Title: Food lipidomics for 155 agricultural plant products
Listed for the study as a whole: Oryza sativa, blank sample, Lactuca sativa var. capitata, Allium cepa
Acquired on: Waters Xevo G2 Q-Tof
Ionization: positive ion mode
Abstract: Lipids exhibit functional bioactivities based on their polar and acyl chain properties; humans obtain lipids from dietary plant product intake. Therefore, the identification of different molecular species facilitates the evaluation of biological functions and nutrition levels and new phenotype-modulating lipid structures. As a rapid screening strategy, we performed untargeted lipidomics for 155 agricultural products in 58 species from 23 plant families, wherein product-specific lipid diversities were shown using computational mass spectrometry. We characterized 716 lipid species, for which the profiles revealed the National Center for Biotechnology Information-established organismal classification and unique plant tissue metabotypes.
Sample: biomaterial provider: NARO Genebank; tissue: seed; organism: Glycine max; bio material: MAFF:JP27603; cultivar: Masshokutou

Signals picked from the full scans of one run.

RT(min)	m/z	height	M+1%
10.37	151.0986	7.3e2	-
10.37	1042.9256	6.2e2	-
10.37	1032.9171	6.1e2	-
10.37	252.1887	6.0e2	-
10.40	188.9594	1.5e3	-
10.40	922.8314	1.2e3	-
10.40	183.1043	6.7e2	-
10.42	171.1313	6.9e2	-
10.42	155.1090	6.6e2	-
10.42	169.0912	5.8e2	-
10.44	185.1167	6.0e2	-
10.48	1055.9295	2.3e3	-
10.48	1054.9177	8.3e2	-
10.51	228.1965	1.5e3	-
10.51	1100.9798	9.1e2	-
10.51	195.1200	7.2e2	-
10.53	874.7748	2.2e3	82
10.53	903.8164	2.1e3	-
10.53	901.8021	1.7e3	-
10.53	967.8015	1.3e3	-
10.53	877.8062	1.2e3	-
10.53	429.3675	1.0e3	-
10.53	904.8081	7.7e2	-
10.53	848.7612	6.3e2	-
10.56	399.3461	9.4e2	-
10.56	714.4991	7.5e2	42
10.56	211.1408	5.8e2	-
10.58	993.8130	1.6e3	-
10.58	279.1586	1.6e3	-
10.58	429.3773	1.1e3	-
10.58	171.1502	1.0e3	-
10.58	227.1281	7.4e2	-
10.58	444.4026	6.3e2	-
10.61	978.8311	5.9e2	-
10.63	1050.9600	1.6e3	-
10.63	874.7854	1.3e3	-
10.63	1064.9728	1.1e3	-
10.63	950.8894	9.6e2	-
10.63	1155.0171	7.2e2	63
10.63	934.6196	6.7e2	-
